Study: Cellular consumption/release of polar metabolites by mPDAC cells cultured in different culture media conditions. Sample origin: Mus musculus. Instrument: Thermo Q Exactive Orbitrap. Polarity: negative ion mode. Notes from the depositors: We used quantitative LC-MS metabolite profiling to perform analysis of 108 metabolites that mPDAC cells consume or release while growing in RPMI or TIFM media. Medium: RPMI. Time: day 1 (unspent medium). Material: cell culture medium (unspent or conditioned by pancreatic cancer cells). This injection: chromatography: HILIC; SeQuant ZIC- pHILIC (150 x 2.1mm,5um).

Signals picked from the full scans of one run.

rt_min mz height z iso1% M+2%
4.61 104.004 1.8e4 - - -
4.65 415.981 3.3e4 - - -
4.67 76.971 1.4e5 - - -
4.67 188.941 7.8e4 - - -
4.67 222.079 6.6e4 - - -
4.67 115.041 4.4e4 - - -
4.67 186.042 2.3e4 - - -
4.69 553.855 1.9e4 - - -
4.71 336.901 1.1e5 1 24 -
4.73 352.861 1.8e4 - - -
4.73 662.391 1.7e4 - - -
4.75 292.142 2.5e4 - - -
4.77 192.035 2.8e4 - - -
4.77 227.999 1.9e4 - - -
4.81 77.015 5.5e4 - - -
4.81 294.906 2.6e4 - - -
4.81 204.915 1.9e4 - - -
4.81 638.099 1.9e4 - - -
4.81 220.104 1.8e4 - - -
4.83 87.009 4.3e4 - - -
4.83 112.041 1.9e4 - - -
4.83 159.474 1.9e4 - - -
4.83 172.993 1.8e4 - - -
4.85 139.065 2.1e5 - - -
4.85 118.034 6.6e4 - - -
4.85 137.942 2.9e4 - - -
4.85 638.125 2.6e4 - - -
4.87 90.019 1.8e5 - - -
4.87 159.532 3.3e4 - - -
4.87 280.117 1.8e4 - - -
4.87 326.190 1.7e4 - - -
4.89 100.023 1.8e4 - - -
4.91 166.959 6.7e4 - - -
4.91 159.529 3.3e4 - - -
4.91 335.018 1.9e4 - - -
4.91 106.004 1.9e4 - - -
4.91 187.063 1.9e4 - - -
4.97 185.014 5.5e4 - - -
4.97 389.094 3.9e4 - - -
4.97 195.062 1.7e4 - - -
4.99 424.043 3.0e4 - - -
4.99 285.943 2.4e4 - - -
4.99 137.992 2.3e4 - - -
5.01 284.943 2.1e5 - - -
5.01 94.979 1.0e5 - - -
5.01 184.969 5.4e4 - - -
5.01 362.921 5.0e4 - - -
5.01 286.939 2.6e4 - - -
5.03 112.972 3.4e4 - - -
5.03 398.876 2.8e4 - - -
5.03 140.979 2.1e4 - - -
5.05 177.042 7.6e4 - - -
5.05 233.976 2.6e4 - - -
5.07 142.052 4.0e4 - - -
5.07 450.986 2.1e4 - - -
5.09 76.971 1.3e5 - - -
5.09 89.025 4.3e4 - - -
5.09 299.916 1.7e4 - - -
5.09 240.145 1.7e4 - - -
5.11 277.020 9.4e4 1 14 -
5.11 638.120 2.5e4 - - -
5.14 400.058 5.0e4 - - -
5.14 322.080 3.5e4 - - -
5.15 228.934 4.9e4 - - -
5.15 100.041 1.8e4 - - -
5.15 323.015 1.7e4 - - -
5.17 206.952 2.6e4 - - -
5.19 392.072 7.6e4 - - -
5.19 149.048 4.5e4 - - -
5.19 141.925 4.2e4 - - -
5.19 236.095 3.0e4 - - -
5.19 226.132 2.5e4 - - -
5.19 424.001 2.4e4 - - -
5.19 104.004 2.3e4 - - -
5.19 335.018 2.2e4 - - -
5.19 662.398 1.9e4 - - -
5.21 134.037 6.8e4 - - -
5.21 401.102 4.3e4 - - -
5.21 409.088 2.6e4 - - -
5.23 500.093 3.9e4 - - -
5.23 424.016 2.8e4 - - -
5.23 148.045 2.1e4 - - -
5.26 160.951 2.4e4 - - -
5.28 115.921 2.4e4 - - -
5.29 115.004 3.8e4 - - -
5.29 297.920 2.3e4 - - -
5.29 152.048 2.0e4 - - -
5.29 668.045 1.8e4 2 85 -
5.29 144.031 1.8e4 - - -
5.31 417.049 4.0e4 - - -
5.31 638.123 2.7e4 - - -
5.31 262.095 2.6e4 - - -
5.31 260.931 1.9e4 - - -
5.31 93.010 1.9e4 - - -
5.31 471.122 1.9e4 - - -
5.33 243.083 1.7e5 1 14 -
5.33 145.025 6.8e4 - - -
5.33 334.899 6.1e4 - - -
5.35 84.952 1.2e5 - - -
5.35 258.917 1.1e5 1 9 11
5.35 164.065 2.6e4 - - -
5.35 125.901 2.5e4 - - -
5.37 257.921 3.0e4 - - -
5.37 523.377 2.0e4 - - -
5.39 165.070 1.8e4 - - -
5.41 153.088 8.1e4 - - -
5.41 94.978 4.3e4 - - -
5.43 96.978 1.6e5 - - -
5.43 166.995 2.8e4 - - -
5.43 240.145 2.2e4 - - -
5.43 104.004 1.8e4 - - -
5.45 135.069 1.3e5 - - -
5.45 133.062 9.8e4 - - -
5.45 260.061 8.8e4 - - -
5.45 91.031 4.0e4 - - -
5.45 148.008 3.6e4 - - -
5.45 179.086 2.4e4 - - -
5.45 166.019 2.0e4 - - -
5.45 190.038 2.0e4 - - -
5.47 147.046 9.0e4 - - -
5.47 173.103 6.4e4 - - -
5.47 170.033 3.5e4 - - -
5.47 351.135 2.9e4 - - -
5.47 348.973 2.8e4 - - -
5.47 190.019 1.9e4 - - -
5.49 87.046 2.9e4 - - -
5.49 178.967 2.1e4 - - -
5.49 148.063 2.1e4 - - -
5.49 164.063 1.8e4 - - -
5.51 115.921 2.4e4 - - -
5.51 192.034 2.1e4 - - -
5.51 204.066 2.0e4 - - -
5.53 265.077 5.3e4 - - -
5.53 416.017 5.0e4 - - -
5.53 263.999 3.1e4 - - -
5.53 105.003 2.7e4 - - -
5.53 104.004 1.9e4 - - -
5.55 181.052 3.5e4 - - -
5.55 662.396 1.8e4 - - -
5.57 253.077 2.2e4 - - -
5.57 156.068 2.1e4 - - -
5.59 94.051 1.7e5 - - -
5.59 248.056 2.2e4 - - -
5.59 865.170 2.2e4 - - -
5.61 159.532 3.4e4 - - -
5.61 638.112 2.8e4 - - -
5.61 137.988 2.6e4 - - -
5.63 135.946 7.1e4 - - -
5.63 208.063 5.7e4 - - -
5.63 358.883 3.0e4 - - -
5.63 330.864 2.4e4 - - -
5.63 116.960 2.0e4 - - -
5.63 164.037 1.9e4 - - -
5.63 513.168 1.9e4 - - -
5.63 206.048 1.7e4 - - -
5.65 115.921 2.9e4 - - -
5.65 260.131 1.8e4 - - -
5.67 94.985 4.1e4 - - -
5.67 138.041 1.7e4 - - -
5.69 76.971 1.6e5 - - -
5.69 474.095 4.1e4 - - -
5.69 352.860 2.7e4 - - -
5.69 383.083 2.3e4 - - -
5.69 314.125 2.3e4 - - -
5.69 137.968 2.0e4 - - -
5.71 252.886 1.2e5 - - -
5.71 400.017 3.5e4 - - -
5.71 424.060 2.3e4 - - -
5.73 411.093 1.3e5 - - -
5.73 202.110 1.1e5 - - -
5.73 147.069 5.4e4 - - -
5.73 210.933 3.7e4 - - -
5.73 80.917 3.2e4 - - -
5.73 178.019 2.4e4 - - -
5.73 335.057 2.1e4 - - -
5.73 176.896 1.8e4 - - -
5.73 197.905 1.8e4 - - -
5.73 321.035 1.8e4 - - -
5.73 244.061 1.7e4 - - -
5.73 159.478 1.7e4 - - -
5.75 466.109 1.5e5 1 23 -
5.75 274.882 6.1e4 - - -
5.75 198.025 3.8e4 - - -
5.75 544.086 2.0e4 - - -
5.75 83.037 1.8e4 - - -
5.77 273.885 1.5e5 - - -
5.77 208.936 8.7e4 - - -
5.77 209.117 6.9e4 - - -
5.77 499.153 3.4e4 - - -
5.77 93.048 2.6e4 - - -
5.79 119.051 8.3e4 - - -
5.79 74.024 7.1e4 - - -
5.79 91.041 5.7e4 - - -
5.79 332.014 4.1e4 - - -
5.79 163.064 3.0e4 - - -
5.79 194.941 2.9e4 - - -
5.79 242.105 2.0e4 - - -
5.79 203.114 1.8e4 - - -
5.79 192.983 1.8e4 - - -
5.79 338.898 1.8e4 - - -
5.81 94.984 4.8e4 - - -
5.81 337.030 4.1e4 - - -
5.81 106.051 3.7e4 - - -
5.81 290.896 2.9e4 - - -
5.81 234.923 2.4e4 - - -
5.81 396.117 2.3e4 - - -
5.81 286.914 1.9e4 - - -
5.83 131.037 1.2e5 - - -
5.83 173.959 1.2e5 1 17 -
5.83 335.904 3.1e4 - - -
5.83 412.095 2.5e4 - - -
5.83 299.916 1.7e4 - - -
5.85 232.926 1.5e5 - - -
5.85 126.021 3.5e4 - - -
5.85 233.926 2.8e4 - - -
5.85 292.894 2.4e4 - - -
5.87 192.913 1.2e5 - - -
5.87 254.884 1.0e5 - - -
5.87 517.041 7.6e4 1 34 -
5.87 159.536 3.6e4 - - -
5.87 115.004 3.1e4 - - -
5.87 171.536 2.4e4 - - -
5.87 109.059 1.9e4 - - -
5.87 396.868 1.8e4 - - -
5.89 76.971 1.5e5 - - -
5.89 171.034 4.6e4 - - -
5.89 414.879 3.4e4 - - -
5.89 332.862 2.2e4 - - -
5.89 257.926 1.9e4 - - -
5.89 204.915 1.9e4 - - -
5.89 865.163 1.8e4 - - -
5.91 350.863 1.2e5 1 29 -
5.91 154.949 9.8e4 - - -
5.91 174.956 8.2e4 - - -
5.91 310.904 7.1e4 - - -
5.91 270.891 4.0e4 - - -
5.91 162.031 3.3e4 - - -
5.91 428.841 2.2e4 - - -
5.91 474.846 2.1e4 - - -
5.91 370.871 1.9e4 - - -
5.91 158.047 1.8e4 - - -
5.93 258.923 7.2e4 - - -
5.93 188.094 5.5e4 - - -
5.93 196.912 3.5e4 - - -
5.93 314.016 2.7e4 - - -
5.93 115.922 2.0e4 - - -
5.97 140.073 3.0e4 - - -
5.97 362.061 2.6e4 - - -
5.99 76.971 1.3e5 - - -
5.99 135.062 2.1e4 - - -
5.99 125.385 2.0e4 - - -
6.01 104.004 1.9e4 - - -
6.03 166.083 7.9e4 - - -
6.03 344.078 7.3e4 - - -
6.03 94.984 3.4e4 - - -
6.03 230.014 2.7e4 - - -
6.03 93.010 1.8e4 - - -
6.03 275.985 1.7e4 - - -
6.05 273.987 1.5e5 - - -
6.05 369.976 1.1e5 1 18 -
6.05 447.954 4.3e4 - - -
6.05 351.966 3.3e4 - - -
6.05 266.001 2.9e4 - - -
6.05 368.980 2.7e4 - - -
6.05 201.115 2.6e4 - - -
6.05 149.065 2.6e4 - - -
6.05 160.063 2.3e4 - - -
6.05 106.004 1.9e4 - - -
6.07 291.998 2.1e5 - - -
6.07 130.083 1.5e5 - - -
6.07 156.965 1.2e5 - - -
6.07 103.016 6.3e4 - - -
6.07 305.054 5.5e4 - - -
6.07 94.978 4.8e4 - - -
6.07 272.991 4.6e4 - - -
6.07 217.113 3.8e4 - - -
6.07 306.052 3.1e4 - - -
6.07 130.070 3.0e4 - - -
6.07 391.079 2.2e4 - - -
6.07 242.963 2.1e4 - - -
6.07 235.123 1.9e4 - - -
6.07 158.961 1.8e4 - - -
6.09 92.032 2.0e5 - - -
6.09 226.077 1.0e5 - - -
6.09 92.025 9.1e4 - - -
6.09 92.030 8.2e4 - - -
6.09 291.002 6.6e4 - - -
6.09 130.073 5.7e4 - - -
6.09 130.102 5.6e4 - - -
6.09 382.033 4.9e4 - - -
6.09 130.097 4.1e4 - - -
6.09 92.022 3.5e4 - - -
6.09 92.022 3.0e4 - - -
6.09 91.023 2.7e4 - - -
6.09 292.998 2.6e4 - - -
6.09 130.067 2.2e4 - - -
6.09 130.108 2.1e4 - - -
6.09 85.180 2.0e4 - - -
6.11 92.027 9.6e4 - - -
6.11 90.028 4.6e4 - - -
6.11 221.156 2.2e4 - - -
6.11 423.933 2.1e4 - - -
6.11 274.987 1.9e4 - - -
6.11 199.093 1.8e4 - - -
6.13 130.093 1.9e5 - - -
6.13 136.108 9.3e4 - - -
6.13 130.074 6.3e4 - - -
6.13 283.166 5.5e4 - - -
6.13 147.031 4.2e4 - - -
6.13 638.145 4.2e4 - - -
6.13 170.081 3.2e4 - - -
6.13 214.071 2.8e4 - - -
6.13 205.875 2.7e4 - - -
6.13 662.403 2.6e4 - - -
6.13 189.057 2.6e4 - - -
6.13 100.934 2.5e4 - - -
6.13 276.046 1.9e4 - - -
6.15 92.027 1.1e5 - - -
6.15 159.597 2.7e4 - - -
6.15 865.190 2.3e4 - - -
6.15 245.159 2.0e4 - - -
6.15 152.923 1.9e4 - - -
6.15 224.272 1.7e4 - - -
6.17 131.085 7.6e4 - - -
6.17 159.537 4.9e4 - - -
6.17 195.068 3.9e4 - - -
6.17 90.019 3.9e4 - - -
6.17 191.064 3.5e4 - - -
6.17 93.039 3.4e4 - - -
6.17 523.384 2.9e4 - - -
6.17 865.175 2.7e4 - - -
6.17 294.400 2.4e4 - - -
6.17 753.674 2.1e4 - - -
6.17 168.751 1.9e4 - - -
6.17 119.312 1.9e4 - - -
6.17 197.527 1.8e4 - - -
6.17 301.904 1.8e4 - - -
6.19 192.061 1.0e5 - - -
6.19 196.010 6.0e4 - - -
6.19 135.046 4.1e4 - - -
6.19 117.035 3.5e4 - - -
6.19 340.998 3.1e4 - - -
6.19 116.026 2.9e4 - - -
6.19 143.072 2.4e4 - - -
6.19 213.024 2.2e4 - - -
6.19 195.013 1.8e4 - - -
6.21 118.032 1.9e5 - - -
6.21 214.020 1.0e5 - - -
6.21 300.122 6.0e4 - - -
6.21 424.013 4.3e4 - - -
6.21 335.024 3.0e4 - - -
6.21 159.477 2.5e4 - - -
6.21 240.017 2.2e4 - - -
6.21 350.358 2.1e4 - - -
6.21 216.295 1.8e4 - - -
6.21 287.175 1.7e4 - - -
6.23 136.042 1.3e5 - - -
6.23 215.066 7.1e4 - - -
6.23 190.053 6.7e4 - - -
6.23 90.019 3.7e4 - - -
6.23 329.117 3.3e4 - - -
6.23 250.849 1.8e4 - - -
6.25 159.533 3.8e4 - - -
6.25 167.954 2.3e4 - - -
6.25 335.030 1.9e4 - - -
6.25 117.436 1.7e4 - - -
6.27 80.012 8.3e4 - - -
6.27 132.028 1.7e4 - - -
6.29 356.174 2.0e4 - - -
6.31 92.032 1.9e5 - - -
6.31 335.049 2.1e4 - - -
6.31 242.105 1.9e4 - - -
6.31 340.930 1.7e4 - - -
6.33 523.377 2.3e4 - - -
6.33 233.976 2.1e4 - - -
6.33 138.031 1.9e4 - - -
6.35 237.952 1.8e5 - - -
6.35 124.985 7.4e4 - - -
6.35 424.043 3.7e4 - - -
6.35 209.951 2.8e4 - - -
6.35 270.891 2.0e4 - - -
6.35 177.910 1.9e4 - - -
6.37 170.041 8.9e4 - - -
6.37 252.886 6.2e4 - - -
6.37 339.930 6.0e4 - - -
6.37 237.959 5.9e4 - - -
6.37 315.930 5.0e4 - - -
6.37 295.923 4.3e4 - - -
6.37 150.922 3.4e4 - - -
6.37 391.911 3.1e4 - - -
6.37 343.901 2.8e4 - - -
6.37 104.004 2.2e4 - - -
6.37 240.038 2.0e4 - - -
6.37 292.202 1.8e4 - - -
6.37 137.967 1.8e4 - - -
6.37 178.967 1.7e4 - - -
6.39 277.966 6.0e4 - - -
6.39 357.941 4.3e4 - - -
6.39 243.901 3.8e4 - - -
6.39 161.915 3.5e4 - - -
